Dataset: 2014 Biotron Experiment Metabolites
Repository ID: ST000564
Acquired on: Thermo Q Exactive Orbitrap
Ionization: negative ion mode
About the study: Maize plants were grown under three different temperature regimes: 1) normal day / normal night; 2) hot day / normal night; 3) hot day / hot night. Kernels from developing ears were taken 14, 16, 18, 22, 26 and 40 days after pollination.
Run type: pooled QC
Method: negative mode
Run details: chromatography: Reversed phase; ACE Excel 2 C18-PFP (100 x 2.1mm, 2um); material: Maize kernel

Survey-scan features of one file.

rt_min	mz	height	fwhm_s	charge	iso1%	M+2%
0.06	172.0375	5.7e5	1	-	-	-
0.06	96.0200	5.6e5	1	-	-	-
0.06	162.0533	5.6e5	1	-	-	-
0.06	185.0578	5.4e5	1	-	-	-
0.07	116.9285	1.1e7	1	-	-	-
0.07	115.9208	6.7e5	2	-	-	-
0.08	190.9282	7.0e6	2	1	3	5
0.08	146.9386	6.1e6	1	1	2	-
0.08	143.9389	3.7e6	2	1	12	5
0.08	308.8637	8.2e5	1	-	-	-
0.08	336.8584	5.8e5	1	-	-	-
0.08	102.9486	5.7e5	2	-	-	-
0.09	187.9287	5.3e6	2	1	11	5
0.09	180.9732	1.7e6	35	-	-	-
0.09	184.9289	1.3e6	1	-	-	-
0.09	140.9395	9.6e5	1	-	-	-
0.09	258.9159	8.0e5	3	-	-	-
0.09	180.8995	5.6e5	3	-	-	-
0.10	88.9875	2.4e6	1	-	-	-
0.11	100.0036	6.3e5	12	1	4	-
0.12	91.0033	3.8e6	4	-	-	-
0.12	174.9558	3.5e6	33	-	-	-
0.14	112.9990	1.2e6	41	1	3	-
0.21	91.0031	4.7e6	5	-	-	-
0.30	91.0031	5.0e6	6	-	-	-
0.31	88.9875	6.8e6	12	-	-	-
0.33	242.9434	8.2e5	33	-	-	-
0.34	91.0031	5.1e6	3	-	-	-
0.39	112.9856	7.3e6	35	-	-	-
0.41	88.9875	7.0e6	6	-	-	-
0.46	91.0031	5.4e6	7	-	-	-
0.47	172.9370	5.2e5	34	-	-	-
0.51	96.9692	7.5e5	34	-	-	-
0.52	88.9875	8.1e6	6	-	-	-
0.54	198.9360	1.2e6	34	1	3	-
0.55	91.0031	5.3e6	5	-	-	-
0.58	116.9827	5.0e5	30	-	-	-
0.59	88.9875	7.6e6	7	1	2	1
0.60	156.9752	8.0e5	30	-	-	-
0.60	248.9603	6.1e5	32	-	-	-
0.60	164.9569	5.7e5	33	-	-	-
0.61	200.9653	1.1e6	30	-	-	-
0.64	170.8329	7.5e5	2	1	6	51
0.64	294.9532	6.5e5	5	1	15	13
0.66	156.9629	1.4e6	4	1	3	14
0.66	290.9480	6.5e5	4	1	14	13
0.66	148.9494	6.1e5	4	1	2	-
0.67	386.9392	2.2e6	2	1	42	38
0.67	340.9465	1.1e6	3	1	28	26
0.67	262.9303	6.7e5	3	1	28	58
0.67	270.9429	6.2e5	2	1	30	-
0.67	158.9785	2.3e7	4	1	11	14
0.67	272.9591	1.4e7	2	1	29	26
0.67	130.9836	2.7e6	4	1	2	14
0.67	288.9366	8.2e5	4	1	16	14
0.67	114.9885	5.4e5	4	1	13	17
0.68	244.9636	1.1e6	2	1	24	88
0.68	226.9661	3.5e6	5	-	-	-
0.68	180.9732	2.6e6	1	1	4	-
0.68	178.9775	2.1e6	1	-	-	-
0.68	152.9786	1.6e6	1	-	-	-
0.68	206.9725	7.7e5	1	-	-	-
0.68	424.9086	6.3e5	2	1	35	36
0.69	440.8824	1.1e6	1	1	34	45
0.70	242.9397	3.8e6	2	-	-	-
0.70	394.8887	1.5e6	2	1	18	24
0.70	310.9273	1.3e6	2	1	15	19
0.70	244.9374	8.6e5	2	-	-	-
0.70	326.9009	2.4e6	2	1	16	27
0.70	410.8631	2.1e6	2	1	17	33
0.70	216.9392	7.6e5	6	1	5	7
0.71	264.9342	5.4e5	3	1	5	8
0.72	112.9856	8.1e6	4	1	2	1
0.72	380.8431	3.1e6	3	1	7	26
0.72	280.9079	2.5e6	3	1	5	14
0.72	364.8699	1.8e6	3	1	6	22
0.72	196.9469	1.5e6	3	1	4	8
0.72	464.8053	1.4e6	2	1	7	35
0.72	548.7668	1.0e6	2	1	8	46
0.72	448.8314	1.0e6	3	1	7	27
0.72	532.7915	9.1e5	2	1	9	33
0.72	616.7538	5.5e5	2	1	11	43
0.72	296.8820	5.5e6	3	1	5	21
0.72	212.9206	2.7e6	3	1	3	14
0.72	96.9597	1.5e6	2	-	-	-
0.72	180.9215	8.7e5	2	-	-	-
0.72	302.8385	5.9e5	2	-	-	-
0.73	128.9596	3.4e7	4	1	2	8
0.73	342.9829	1.0e6	5	1	9	7
0.73	470.7721	5.6e5	2	-	-	-
0.74	264.8923	1.3e6	2	-	-	-
0.74	386.8093	1.0e6	2	1	3	23
0.74	348.8530	9.3e5	2	1	4	22
0.74	302.8483	8.5e5	2	-	-	-
0.75	180.9311	6.3e6	3	1	1	7
0.75	164.9568	1.2e6	5	-	-	-
0.75	187.9964	2.2e6	2	1	5	7
0.75	118.9307	1.2e6	3	-	-	-
0.75	172.0225	8.0e5	2	-	-	-
0.75	316.8635	5.1e5	3	-	-	-
0.76	104.0350	7.3e6	1	1	3	-
0.76	215.0074	9.5e5	2	-	-	-
0.76	154.0620	6.1e6	2	1	7	-
0.76	173.1042	1.2e6	2	1	7	-
0.76	253.9474	6.3e5	2	-	-	-
0.77	96.9692	1.2e7	5	-	-	-
0.77	131.0461	1.1e7	3	1	5	1
0.77	286.1139	2.9e6	2	1	8	-
0.77	284.0987	2.5e6	2	1	9	-
0.77	232.9022	1.9e6	4	-	-	-
0.77	170.9022	1.1e6	3	-	-	-
0.77	113.0354	5.8e5	3	-	-	-
0.77	194.9463	2.8e6	3	-	-	-
0.77	267.9629	1.4e6	4	1	6	10
0.77	311.1094	1.1e6	3	-	-	-
0.77	115.0035	1.0e6	1	-	-	-
0.77	313.1245	1.0e6	3	1	11	-
0.77	356.9993	1.0e6	3	-	-	-
0.77	176.9357	8.8e5	4	-	-	-
0.77	394.9545	8.1e5	4	1	8	-
0.77	303.0235	5.8e5	2	-	-	-
0.78	241.0928	5.9e5	3	-	-	-
0.78	218.9941	5.2e5	3	-	-	-
0.78	132.0302	1.3e8	3	1	5	1
0.78	259.0218	1.2e7	5	1	6	2
0.78	229.0230	2.3e6	3	1	6	-
0.78	243.0385	1.8e6	2	1	6	-
0.78	280.9939	1.6e6	3	1	4	-
0.78	229.0115	1.3e6	3	-	-	-
0.78	114.0195	7.0e5	3	-	-	-
0.78	312.0929	6.0e5	3	-	-	-
0.78	146.0587	5.5e5	2	-	-	-
0.79	145.0616	6.2e7	2	1	5	1
0.79	327.1408	1.2e7	2	1	12	2
0.79	325.1242	1.0e7	2	1	13	-
0.79	118.0508	1.0e7	3	1	4	-
0.79	300.1300	3.6e6	2	1	12	-
0.79	171.0061	2.7e6	4	-	-	-
0.79	71.0132	1.4e6	1	-	-	-
0.79	228.0638	1.4e6	2	1	8	-
0.79	127.0513	1.3e6	3	-	-	-
0.79	88.0399	1.1e6	3	-	-	-
0.79	314.1094	9.3e5	3	-	-	-
0.79	181.0714	9.0e7	3	1	6	1
0.79	217.0480	5.2e7	3	1	7	32
0.79	195.0510	2.0e7	3	1	7	1
0.79	227.0772	1.7e7	3	1	8	2
0.79	184.9855	9.1e6	3	1	4	2
0.79	279.0479	7.6e6	2	1	6	2
0.79	298.1134	3.4e6	2	1	9	-
0.79	193.0352	1.7e6	5	1	8	-
0.79	319.1145	1.4e6	3	1	19	-
0.79	213.0489	9.7e5	3	-	-	-
0.79	110.9850	8.3e5	3	-	-	-
0.79	168.0429	5.9e5	2	-	-	-
0.79	293.0642	5.1e5	2	-	-	-
0.80	215.0329	3.9e7	4	1	7	32
0.80	225.0614	2.6e7	4	1	7	-
0.80	371.1353	7.5e6	2	1	16	4
0.80	277.0319	5.8e6	3	1	7	3
0.80	119.0348	4.7e6	4	1	4	-
0.80	96.9597	2.3e6	4	-	-	-
0.80	245.0427	2.2e6	3	1	5	-
0.80	370.1398	1.9e6	2	-	-	-
0.80	271.0666	1.4e6	3	1	10	-
0.80	87.0081	1.1e6	2	-	-	-
0.80	186.0515	8.0e5	2	-	-	-
0.80	179.0558	6.6e7	4	1	7	-
0.80	369.1209	1.3e7	3	1	14	-
0.80	113.0243	3.9e6	5	1	7	-
0.80	368.1241	3.5e6	3	-	-	-
0.81	89.0240	9.1e6	5	1	4	1
0.81	143.0349	4.4e6	4	1	6	-
0.81	101.0240	3.3e6	5	1	6	-
0.81	328.1246	3.3e6	3	1	13	-
0.81	223.0455	2.9e6	5	1	9	-
0.81	131.0348	1.9e6	4	-	-	-
0.81	209.0302	1.3e6	3	-	-	-
0.81	269.0513	1.2e6	4	1	14	-
0.81	266.0041	8.6e5	3	-	-	-
0.81	278.0562	8.2e5	3	-	-	-
0.81	317.0390	7.7e5	3	-	-	-
0.81	244.0668	6.9e5	2	-	-	-
0.81	330.0704	6.8e5	3	-	-	-
0.81	177.0402	5.8e5	11	-	-	-
0.81	146.0456	2.5e8	3	1	6	1
0.81	161.0453	1.1e7	5	1	7	1
0.81	128.0353	6.9e6	3	1	4	-
0.81	237.0613	2.4e6	3	1	10	-
0.81	244.0227	2.3e6	3	-	-	-
0.81	281.9783	1.9e6	3	1	7	8
0.81	102.0557	1.6e6	3	1	7	-
0.81	355.1050	1.1e6	2	-	-	-
0.81	242.0517	1.1e6	2	-	-	-
0.81	147.0431	8.8e5	3	-	-	-
0.81	353.0367	6.1e5	3	-	-	-
0.81	219.9779	6.0e5	2	-	-	-
0.81	319.9339	5.1e5	3	-	-	-
0.82	165.0403	2.1e7	3	1	5	1
0.82	367.1045	9.4e6	3	1	12	-
